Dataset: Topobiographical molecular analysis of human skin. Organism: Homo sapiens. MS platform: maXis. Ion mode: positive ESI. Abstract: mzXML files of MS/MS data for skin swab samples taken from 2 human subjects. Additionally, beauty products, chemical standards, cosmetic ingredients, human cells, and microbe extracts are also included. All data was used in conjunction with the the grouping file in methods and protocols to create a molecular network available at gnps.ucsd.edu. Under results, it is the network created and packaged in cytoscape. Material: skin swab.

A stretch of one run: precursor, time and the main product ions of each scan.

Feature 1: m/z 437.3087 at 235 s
99.043 (232) 117.072 (262) 125.060 (232) 152.078 (222) 157.019 (232) 163.083 (252) 209.079 (252) 227.123 (374) 233.084 (242) 239.074 (252) 281.138 (222) 295.150 (252) 314.150 (283) 322.194 (283) 341.243 (232) 380.203 (242) 401.187 (333) 406.132 (232) 411.128 (283) 435.236 (999) 435.274 (696) 435.331 (232)

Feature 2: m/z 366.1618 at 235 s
97.066 (677) 106.042 (902) 109.065 (838) 119.085 (677) 123.045 (806) 136.935 (645) 181.089 (709) 216.147 (709) 225.115 (774) 235.113 (902) 239.157 (677) 242.081 (709) 243.102 (902) 265.158 (709) 275.203 (677) 277.202 (774) 281.038 (709) 332.145 (806) 334.174 (709) 346.127 (677) 347.794 (902) 349.193 (999)

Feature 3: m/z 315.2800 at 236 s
105.034 (40) 149.060 (244) 150.063 (30) 212.201 (999) 213.205 (233)

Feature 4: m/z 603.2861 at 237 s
182.118 (34) 204.036 (32) 261.109 (214) 262.113 (95) 286.151 (36) 295.092 (38) 321.848 (35) 337.097 (34) 363.175 (38) 365.055 (32) 365.137 (999) 366.139 (206) 367.138 (63) 367.203 (55) 374.237 (38) 384.179 (36) 387.213 (32) 417.221 (32) 428.246 (38) 459.349 (34) 531.327 (32) 600.076 (43)

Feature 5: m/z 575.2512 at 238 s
163.079 (60) 167.137 (62) 183.034 (74) 196.086 (58) 197.010 (94) 198.121 (70) 261.112 (399) 262.112 (65) 311.079 (62) 325.167 (62) 334.170 (98) 335.185 (79) 336.190 (77) 337.104 (999) 338.106 (355) 338.213 (60) 340.071 (154) 341.075 (60) 358.083 (183) 405.927 (70) 551.688 (60) 573.287 (67)

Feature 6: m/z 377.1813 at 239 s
105.031 (50) 106.036 (65) 115.007 (38) 160.990 (78) 171.041 (25) 173.050 (46) 179.002 (39) 197.013 (40) 200.063 (25) 215.023 (50) 232.077 (26) 237.044 (37) 258.102 (999) 259.103 (78) 260.094 (66) 260.208 (28) 295.083 (126) 296.086 (37) 313.097 (90) 324.182 (42) 357.247 (27) 375.213 (43)

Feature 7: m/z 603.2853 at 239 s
141.098 (34) 178.995 (31) 227.098 (39) 259.132 (30) 261.112 (248) 262.116 (45) 265.146 (35) 281.155 (31) 288.132 (30) 289.139 (33) 361.743 (31) 363.190 (43) 365.137 (999) 365.192 (55) 366.139 (228) 367.185 (31) 390.224 (35) 413.922 (34) 441.977 (34) 479.782 (35) 486.157 (34) 600.281 (31)

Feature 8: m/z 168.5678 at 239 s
93.069 (618) 97.099 (247) 99.045 (433) 101.023 (700) 105.033 (679) 106.036 (237) 107.084 (886) 109.106 (319) 111.044 (731) 111.080 (453) 112.995 (299) 115.007 (360) 115.039 (258) 123.080 (247) 125.097 (999) 125.986 (237) 129.067 (237) 135.082 (412) 153.094 (288) 157.052 (917) 164.983 (247) 166.055 (721)

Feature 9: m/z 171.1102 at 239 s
91.053 (133) 93.069 (111) 96.907 (91) 97.027 (293) 97.100 (88) 99.044 (915) 101.023 (736) 105.034 (238) 105.069 (114) 107.085 (999) 111.045 (765) 111.082 (98) 115.038 (394) 117.070 (163) 125.097 (368) 129.054 (98) 130.007 (140) 131.107 (130) 135.081 (267) 136.086 (124) 147.067 (98) 153.092 (199)

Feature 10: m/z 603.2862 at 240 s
117.069 (27) 221.127 (25) 261.111 (209) 262.116 (43) 265.140 (27) 267.094 (26) 297.039 (26) 321.185 (25) 334.690 (26) 363.170 (42) 365.135 (999) 365.202 (37) 366.140 (222) 371.239 (27) 380.160 (29) 431.193 (26) 441.150 (31) 460.137 (29) 462.144 (33) 489.261 (41) 506.035 (31) 601.244 (29)

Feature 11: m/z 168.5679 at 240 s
91.049 (92) 97.025 (116) 99.043 (227) 101.024 (365) 106.038 (88) 107.037 (97) 107.086 (999) 109.069 (97) 109.102 (176) 111.044 (365) 111.079 (106) 115.040 (120) 123.038 (120) 125.055 (92) 125.096 (458) 130.009 (106) 130.081 (92) 135.080 (268) 143.103 (97) 144.054 (102) 153.092 (116) 166.056 (217)

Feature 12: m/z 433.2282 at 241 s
96.997 (110) 99.043 (128) 111.044 (458) 112.046 (180) 113.061 (246) 127.073 (114) 139.007 (119) 155.070 (999) 156.075 (242) 173.083 (273) 217.109 (625) 227.133 (330) 243.121 (268) 245.139 (167) 345.156 (172) 383.207 (158) 387.225 (119) 389.180 (585) 390.184 (304) 401.227 (198) 413.217 (251) 414.215 (114)

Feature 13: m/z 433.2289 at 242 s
99.044 (89) 101.058 (105) 111.044 (240) 113.060 (203) 125.098 (61) 127.075 (161) 137.058 (98) 155.070 (999) 156.073 (201) 161.904 (68) 173.079 (224) 217.109 (352) 227.127 (82) 262.137 (65) 345.156 (100) 360.262 (79) 381.211 (68) 389.181 (441) 390.185 (70) 391.185 (65) 396.257 (68) 431.205 (77)

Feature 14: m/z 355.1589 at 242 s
105.072 (87) 107.087 (84) 133.106 (84) 142.047 (87) 145.020 (209) 155.069 (185) 168.115 (80) 170.060 (90) 181.046 (84) 181.065 (101) 201.065 (101) 203.179 (80) 208.069 (160) 209.122 (80) 235.110 (90) 236.079 (999) 238.077 (101) 258.101 (219) 261.134 (90) 273.067 (188) 291.077 (90) 335.230 (84)

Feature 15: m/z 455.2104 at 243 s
111.086 (100) 181.959 (109) 185.100 (109) 193.119 (105) 198.018 (109) 205.159 (109) 215.084 (100) 226.101 (100) 231.055 (114) 251.195 (109) 255.121 (109) 261.106 (200) 280.159 (100) 310.094 (109) 313.172 (105) 336.127 (143) 336.191 (109) 340.183 (124) 383.225 (109) 407.985 (124) 420.289 (105) 453.206 (999)

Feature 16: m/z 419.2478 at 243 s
125.096 (120) 157.085 (55) 159.033 (40) 166.060 (41) 171.103 (91) 193.080 (44) 213.112 (459) 214.119 (55) 215.116 (51) 217.145 (44) 227.127 (423) 228.132 (147) 231.122 (299) 245.138 (306) 246.146 (40) 247.143 (37) 258.099 (58) 383.205 (296) 401.216 (999) 402.223 (209) 403.223 (55) 419.245 (92)

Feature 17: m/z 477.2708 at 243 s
97.099 (33) 105.033 (418) 106.036 (56) 117.091 (122) 118.096 (27) 123.044 (47) 138.066 (25) 139.119 (25) 163.076 (999) 164.080 (52) 165.078 (28) 191.148 (26) 221.114 (39) 237.102 (26) 239.128 (865) 240.133 (90) 261.103 (43) 275.153 (40) 350.677 (25) 445.241 (49) 457.174 (27) 458.250 (25)

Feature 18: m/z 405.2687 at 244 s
121.076 (52) 125.095 (106) 171.101 (109) 189.113 (306) 199.138 (98) 201.119 (50) 217.144 (895) 218.146 (139) 227.127 (456) 228.137 (145) 245.138 (810) 246.142 (98) 248.101 (63) 307.160 (50) 313.203 (102) 365.146 (54) 369.227 (376) 370.228 (196) 387.239 (999) 388.240 (352) 389.238 (76) 403.208 (69)

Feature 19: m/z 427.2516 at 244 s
104.957 (456) 121.098 (456) 143.103 (478) 145.104 (478) 147.115 (521) 150.101 (478) 184.138 (478) 211.094 (956) 212.993 (782) 227.124 (977) 245.138 (543) 259.103 (565) 261.113 (977) 267.153 (587) 309.132 (652) 310.105 (543) 312.132 (673) 337.066 (478) 389.191 (587) 395.281 (999) 402.797 (717) 413.190 (478)

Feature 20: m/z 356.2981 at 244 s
98.975 (550) 105.034 (530) 109.102 (469) 119.085 (510) 125.060 (449) 132.979 (428) 140.144 (469) 144.052 (428) 161.099 (489) 163.077 (999) 209.013 (591) 210.070 (469) 217.119 (469) 223.138 (428) 231.133 (632) 251.164 (469) 257.154 (428) 258.108 (449) 261.097 (469) 301.145 (469) 325.124 (653) 326.222 (550)

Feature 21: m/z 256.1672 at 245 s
92.061 (30) 105.034 (163) 106.036 (70) 109.102 (30) 112.973 (30) 115.071 (30) 117.091 (174) 118.097 (51) 123.113 (30) 125.093 (30) 155.082 (36) 163.076 (999) 164.080 (183) 173.100 (39) 181.089 (31) 187.132 (43) 193.063 (34) 209.062 (36) 219.218 (41) 227.104 (30) 231.079 (33) 239.132 (50)

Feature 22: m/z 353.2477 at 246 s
109.031 (583) 131.083 (527) 165.095 (611) 169.104 (583) 179.074 (777) 187.104 (611) 203.108 (749) 253.153 (639) 269.171 (694) 277.202 (639) 277.239 (583) 289.105 (666) 295.226 (583) 297.186 (583) 303.035 (639) 315.185 (555) 321.164 (555) 321.200 (639) 334.235 (611) 335.207 (555) 335.243 (555) 351.211 (999)

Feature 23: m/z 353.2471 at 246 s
105.036 (224) 110.973 (205) 115.054 (187) 121.101 (233) 123.113 (187) 149.063 (224) 195.099 (355) 199.099 (215) 199.127 (233) 201.118 (215) 205.111 (177) 207.095 (196) 235.967 (224) 249.214 (205) 268.135 (196) 290.144 (196) 307.101 (233) 317.172 (252) 317.675 (215) 321.203 (187) 331.218 (224) 351.216 (999)

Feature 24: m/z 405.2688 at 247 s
109.100 (37) 121.105 (31) 125.098 (107) 171.102 (107) 189.114 (70) 193.118 (39) 217.143 (226) 218.146 (48) 227.127 (212) 228.126 (65) 231.110 (43) 245.138 (295) 246.141 (42) 247.139 (31) 267.178 (40) 277.187 (35) 313.199 (50) 369.227 (306) 370.239 (46) 387.238 (999) 388.241 (242) 389.247 (47)

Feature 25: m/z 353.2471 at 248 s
123.080 (470) 135.080 (451) 137.093 (392) 173.130 (627) 177.095 (392) 180.148 (451) 189.109 (490) 193.087 (392) 196.167 (470) 199.063 (412) 233.217 (412) 234.141 (509) 295.061 (490) 315.199 (431) 324.106 (431) 327.156 (431) 331.062 (392) 335.232 (392) 336.230 (392) 341.173 (412) 351.179 (940) 351.210 (999)

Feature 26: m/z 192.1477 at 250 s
91.056 (123) 97.991 (123) 100.076 (150) 119.049 (999) 121.102 (235) 129.019 (107) 130.998 (139) 148.047 (139) 149.058 (107) 151.075 (150) 155.109 (139) 161.061 (112) 162.069 (198) 163.152 (101) 167.978 (160) 170.005 (128) 170.086 (128) 173.075 (107)

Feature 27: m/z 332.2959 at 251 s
105.032 (263) 106.037 (54) 113.092 (59) 120.886 (64) 123.042 (75) 123.082 (67) 134.061 (62) 149.059 (999) 149.099 (54) 150.065 (252) 165.075 (62) 195.116 (67) 247.169 (54) 248.117 (67) 249.139 (59) 251.110 (57) 251.162 (62) 257.177 (54) 279.175 (57) 293.043 (80) 295.226 (85) 314.270 (335)

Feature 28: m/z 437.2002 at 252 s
105.071 (124) 119.089 (97) 127.075 (101) 137.058 (89) 142.080 (101) 149.094 (97) 160.987 (89) 175.106 (97) 182.056 (89) 192.109 (86) 235.133 (233) 236.135 (97) 255.156 (89) 272.075 (113) 277.159 (171) 315.209 (89) 317.135 (163) 377.155 (999) 378.160 (148) 417.144 (89) 419.173 (89) 435.266 (459)

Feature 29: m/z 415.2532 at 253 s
97.097 (208) 107.047 (114) 107.084 (119) 109.106 (119) 125.095 (450) 171.101 (663) 189.112 (490) 209.117 (114) 215.093 (119) 227.127 (999) 228.129 (134) 234.190 (119) 259.095 (213) 261.110 (302) 262.117 (119) 276.147 (119) 328.103 (114) 341.130 (129) 355.253 (114) 397.222 (148) 398.222 (198) 400.216 (119)

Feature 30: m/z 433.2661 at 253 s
97.102 (84) 105.035 (23) 107.089 (34) 125.096 (108) 143.108 (35) 171.101 (110) 189.114 (102) 198.936 (22) 207.103 (22) 227.128 (530) 228.133 (117) 229.129 (30) 245.139 (999) 246.141 (163) 253.108 (26) 307.157 (24) 397.223 (300) 398.223 (66) 400.235 (22) 415.234 (521) 416.236 (160) 417.239 (58)

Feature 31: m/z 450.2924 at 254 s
97.103 (58) 125.094 (92) 171.103 (71) 189.055 (77) 189.113 (58) 197.020 (42) 209.047 (53) 227.128 (624) 228.130 (98) 245.072 (63) 245.139 (999) 246.142 (101) 247.145 (58) 252.126 (50) 272.115 (42) 296.885 (42) 301.148 (43) 397.220 (273) 398.223 (85) 415.233 (599) 416.235 (106) 417.246 (55)

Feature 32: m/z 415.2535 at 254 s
97.101 (483) 104.104 (285) 110.105 (263) 125.095 (450) 128.113 (307) 132.086 (263) 143.077 (285) 164.072 (285) 167.071 (439) 167.106 (285) 171.102 (780) 189.112 (999) 195.103 (285) 213.109 (461) 227.127 (867) 235.067 (275) 261.112 (626) 315.111 (275) 320.149 (285) 379.260 (318) 397.217 (988) 413.265 (318)

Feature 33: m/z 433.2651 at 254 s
117.046 (64) 119.092 (86) 125.095 (102) 126.105 (67) 143.104 (62) 147.081 (70) 165.044 (62) 171.103 (274) 173.102 (81) 189.113 (102) 205.105 (70) 227.127 (919) 228.128 (158) 236.132 (70) 245.140 (999) 246.141 (180) 315.082 (62) 397.226 (212) 398.229 (83) 403.143 (67) 415.230 (674) 431.237 (75)

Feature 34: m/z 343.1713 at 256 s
105.034 (582) 106.037 (59) 121.101 (56) 125.058 (56) 139.077 (56) 151.114 (52) 155.102 (54) 163.075 (999) 164.080 (228) 167.106 (93) 171.135 (59) 179.088 (52) 180.918 (59) 183.138 (56) 191.036 (69) 200.099 (69) 214.147 (54) 219.101 (69) 251.205 (66) 277.096 (54) 291.192 (130) 341.229 (56)

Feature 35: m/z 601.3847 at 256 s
124.081 (93) 133.066 (89) 133.084 (170) 145.065 (101) 163.157 (101) 189.131 (108) 219.122 (105) 261.113 (298) 267.167 (97) 283.170 (612) 284.170 (298) 285.180 (105) 289.129 (101) 307.052 (105) 341.177 (97) 365.135 (999) 366.142 (283) 376.136 (89) 430.714 (112) 528.329 (108) 568.343 (101) 599.245 (128)

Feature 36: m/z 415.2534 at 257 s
97.101 (121) 107.095 (78) 121.103 (101) 125.097 (352) 135.080 (81) 171.103 (503) 172.104 (130) 175.112 (98) 189.113 (312) 190.111 (90) 209.166 (90) 219.083 (78) 227.127 (999) 228.128 (90) 245.131 (176) 261.113 (121) 283.149 (84) 305.170 (104) 332.275 (84) 381.262 (118) 397.221 (338) 398.220 (223)

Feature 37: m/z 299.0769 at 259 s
105.033 (243) 121.107 (155) 172.145 (155) 202.999 (166) 205.015 (331) 209.010 (199) 219.089 (160) 219.112 (144) 221.013 (144) 223.030 (182) 224.026 (237) 238.105 (155) 247.170 (144) 248.986 (276) 257.249 (254) 261.179 (144) 266.997 (392) 275.255 (237) 281.052 (999) 282.052 (271) 283.048 (281) 285.009 (204)

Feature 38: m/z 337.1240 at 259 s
105.035 (560) 138.103 (373) 149.059 (360) 156.075 (373) 192.000 (506) 209.062 (360) 211.095 (999) 244.067 (320) 255.048 (333) 257.192 (320) 262.084 (333) 268.999 (333) 282.047 (999) 283.043 (400) 291.195 (320) 299.061 (573) 300.060 (520) 301.062 (812) 302.049 (320) 335.185 (919) 335.217 (479) 335.227 (386)

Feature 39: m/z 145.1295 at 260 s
97.064 (180) 103.076 (999) 105.935 (196) 109.103 (270) 115.076 (278) 116.080 (180) 117.093 (500) 118.096 (164) 120.029 (180) 122.019 (196) 125.991 (156) 127.109 (115) 128.983 (213) 135.106 (221) 141.046 (172)

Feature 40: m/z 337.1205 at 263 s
95.045 (171) 109.062 (188) 117.072 (230) 131.085 (239) 142.083 (230) 158.097 (171) 167.104 (222) 181.081 (179) 186.026 (222) 207.094 (179) 213.077 (179) 228.099 (196) 240.139 (239) 251.138 (179) 285.066 (214) 295.086 (205) 312.062 (179) 314.715 (214) 315.044 (205) 319.231 (265) 335.181 (999) 335.212 (325)

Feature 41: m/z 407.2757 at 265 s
99.082 (903) 109.069 (442) 121.038 (576) 127.114 (749) 139.047 (749) 171.103 (442) 173.031 (423) 177.087 (480) 189.108 (442) 197.095 (500) 221.127 (480) 229.146 (442) 230.149 (423) 239.102 (461) 239.197 (480) 240.164 (480) 253.105 (480) 347.178 (845) 357.211 (538) 371.248 (749) 372.245 (442) 405.217 (999)

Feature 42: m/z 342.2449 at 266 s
105.034 (344) 147.117 (48) 149.063 (48) 161.093 (46) 163.075 (999) 164.079 (179) 173.127 (48) 180.060 (48) 195.102 (54) 199.107 (46) 213.054 (48) 222.092 (52) 241.036 (46) 251.103 (48) 252.195 (48) 263.109 (64) 265.180 (52) 295.130 (48) 301.117 (48) 302.052 (56) 319.175 (48) 325.208 (76)

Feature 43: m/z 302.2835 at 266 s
105.035 (76) 113.062 (52) 115.109 (50) 135.119 (67) 136.075 (73) 183.176 (126) 184.179 (50) 192.070 (57) 218.072 (50) 234.221 (67) 236.234 (193) 248.237 (67) 249.220 (52) 249.242 (92) 253.121 (50) 264.231 (61) 266.178 (50) 266.247 (999) 267.249 (386) 282.059 (50) 284.258 (141) 287.174 (50)

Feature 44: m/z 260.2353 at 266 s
106.086 (999) 129.899 (196) 130.058 (187) 148.122 (215) 169.037 (177) 187.077 (205) 199.171 (355) 200.168 (149) 213.100 (215) 215.090 (196) 217.095 (271) 225.154 (411) 239.108 (196) 242.214 (280) 243.053 (243) 243.143 (224) 258.198 (261)

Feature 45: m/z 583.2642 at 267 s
102.070 (454) 105.033 (409) 117.071 (621) 124.080 (742) 133.085 (575) 134.091 (393) 144.075 (378) 146.095 (772) 166.095 (424) 168.112 (393) 177.109 (999) 188.120 (378) 201.127 (393) 225.074 (424) 243.146 (439) 250.817 (439) 299.167 (424) 365.142 (439) 385.161 (424) 406.260 (393) 423.228 (393) 581.354 (439)

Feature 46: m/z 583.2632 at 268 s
117.069 (625) 129.024 (500) 133.085 (964) 146.094 (857) 175.032 (464) 177.112 (571) 188.112 (517) 193.083 (464) 199.118 (482) 217.092 (464) 225.118 (535) 265.170 (500) 277.146 (482) 283.186 (500) 329.209 (714) 365.222 (482) 405.667 (517) 423.139 (482) 534.677 (446) 580.347 (500) 581.323 (571) 581.363 (999)

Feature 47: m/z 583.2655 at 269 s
102.069 (438) 131.090 (456) 148.113 (421) 166.088 (491) 177.112 (894) 184.125 (456) 199.119 (491) 213.126 (421) 219.136 (421) 237.111 (421) 289.795 (438) 321.000 (456) 337.097 (438) 337.244 (421) 349.199 (438) 446.230 (438) 453.246 (421) 476.278 (473) 524.208 (578) 565.328 (543) 580.363 (999) 581.366 (543)

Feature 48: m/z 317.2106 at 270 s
105.034 (263) 106.039 (90) 107.047 (80) 108.087 (83) 111.044 (135) 127.069 (80) 129.054 (315) 135.112 (93) 136.972 (83) 137.100 (90) 149.061 (999) 150.064 (249) 153.125 (135) 167.078 (93) 171.137 (384) 176.088 (90) 191.082 (114) 250.046 (90) 269.161 (83) 279.046 (83) 281.172 (145) 315.149 (93)

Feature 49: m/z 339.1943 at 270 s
97.066 (54) 109.102 (57) 123.036 (52) 127.037 (62) 131.094 (69) 132.081 (62) 139.075 (52) 163.076 (54) 165.062 (79) 170.070 (54) 178.089 (59) 197.098 (64) 202.075 (62) 217.063 (57) 238.122 (59) 248.076 (54) 285.187 (54) 306.147 (59) 307.192 (59) 319.189 (64) 337.103 (999) 337.201 (121)

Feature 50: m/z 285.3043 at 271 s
95.084 (50) 104.079 (41) 112.042 (46) 124.103 (41) 125.057 (41) 127.075 (46) 135.115 (46) 137.049 (50) 139.110 (82) 159.139 (43) 160.990 (46) 167.104 (48) 171.103 (43) 172.085 (43) 181.158 (41) 240.233 (999) 241.235 (200) 243.227 (41) 247.253 (43) 251.174 (46) 253.080 (43) 283.150 (56)

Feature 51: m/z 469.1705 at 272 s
102.045 (547) 141.113 (547) 147.098 (524) 149.097 (524) 170.026 (547) 183.101 (524) 194.090 (856) 225.114 (619) 233.074 (547) 246.150 (714) 252.002 (547) 261.113 (999) 265.141 (547) 278.173 (619) 355.852 (571) 356.149 (666) 358.671 (714) 415.211 (595) 431.296 (619) 453.233 (666) 466.246 (904) 467.259 (809)

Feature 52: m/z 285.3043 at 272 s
113.094 (31) 122.037 (31) 124.119 (36) 157.118 (38) 170.124 (36) 180.009 (38) 195.175 (42) 209.189 (52) 214.193 (41) 217.048 (38) 221.192 (33) 227.044 (33) 240.232 (999) 241.238 (124) 245.060 (35) 251.195 (33) 252.122 (41) 265.145 (36) 268.196 (36) 269.125 (42) 272.121 (42) 283.141 (36)

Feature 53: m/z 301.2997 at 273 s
109.064 (27) 113.057 (51) 114.056 (30) 135.083 (25) 139.965 (28) 173.073 (32) 185.157 (30) 225.187 (25) 240.232 (999) 241.236 (118) 242.237 (24) 250.065 (25) 251.192 (25) 254.251 (25) 255.102 (25) 261.107 (55) 263.167 (24) 272.161 (27) 275.249 (25) 284.268 (34) 299.060 (29) 299.153 (35)

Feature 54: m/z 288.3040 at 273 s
106.085 (376) 141.094 (260) 167.104 (337) 188.090 (298) 190.086 (260) 192.089 (389) 192.986 (260) 201.085 (311) 206.017 (298) 217.195 (311) 221.159 (298) 238.104 (273) 240.232 (415) 241.238 (999) 241.877 (273) 245.060 (273) 245.131 (298) 248.079 (273) 263.112 (260) 266.100 (260) 285.294 (273) 286.293 (960)

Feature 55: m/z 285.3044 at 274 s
91.058 (166) 106.083 (146) 111.113 (166) 113.061 (347) 133.100 (160) 136.092 (153) 137.058 (146) 137.096 (166) 163.022 (160) 167.101 (215) 191.126 (166) 225.151 (160) 234.230 (173) 240.231 (999) 241.231 (271) 242.004 (194) 260.125 (153) 266.227 (180) 267.052 (187) 277.149 (160) 283.156 (173) 283.196 (153)

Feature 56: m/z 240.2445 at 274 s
97.967 (121) 105.033 (609) 106.032 (126) 109.100 (155) 110.068 (144) 117.090 (132) 123.115 (121) 153.095 (121) 155.010 (126) 158.047 (155) 161.061 (138) 163.075 (999) 164.077 (224) 167.932 (144) 183.175 (201) 184.171 (121) 198.102 (178) 207.106 (144) 208.114 (126) 222.148 (115) 223.047 (115) 225.154 (144)

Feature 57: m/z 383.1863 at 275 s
107.086 (930) 110.072 (896) 113.094 (758) 121.106 (758) 159.033 (930) 161.134 (792) 164.980 (758) 181.126 (930) 195.105 (758) 221.162 (896) 223.094 (792) 223.127 (758) 273.198 (792) 297.118 (896) 297.152 (792) 313.222 (827) 323.149 (999) 335.217 (827) 358.076 (896) 362.238 (792) 381.110 (861) 381.186 (896)

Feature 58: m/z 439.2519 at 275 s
135.110 (545) 153.100 (477) 157.101 (568) 168.090 (522) 170.083 (568) 199.099 (568) 202.053 (522) 211.027 (500) 249.085 (568) 296.097 (636) 311.173 (477) 324.139 (590) 335.228 (568) 363.715 (500) 386.271 (477) 403.178 (477) 409.181 (522) 416.072 (522) 418.729 (500) 421.231 (636) 425.190 (477) 437.261 (999)

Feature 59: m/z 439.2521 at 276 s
91.052 (589) 137.054 (538) 146.111 (538) 151.109 (564) 153.055 (743) 197.126 (564) 203.117 (795) 213.126 (615) 217.130 (564) 240.170 (615) 247.168 (615) 310.042 (641) 333.066 (615) 339.080 (769) 353.221 (564) 362.136 (564) 385.275 (641) 389.234 (615) 406.693 (641) 411.700 (589) 436.276 (999) 437.288 (820)

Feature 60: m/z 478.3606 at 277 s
99.084 (127) 109.029 (199) 109.104 (243) 121.101 (144) 139.051 (138) 168.074 (132) 179.101 (138) 191.071 (138) 196.989 (127) 209.114 (127) 253.146 (226) 259.045 (138) 294.826 (144) 298.270 (182) 316.286 (999) 317.290 (585) 345.269 (138) 359.304 (127) 460.330 (132) 462.285 (132) 464.326 (149) 475.346 (149)
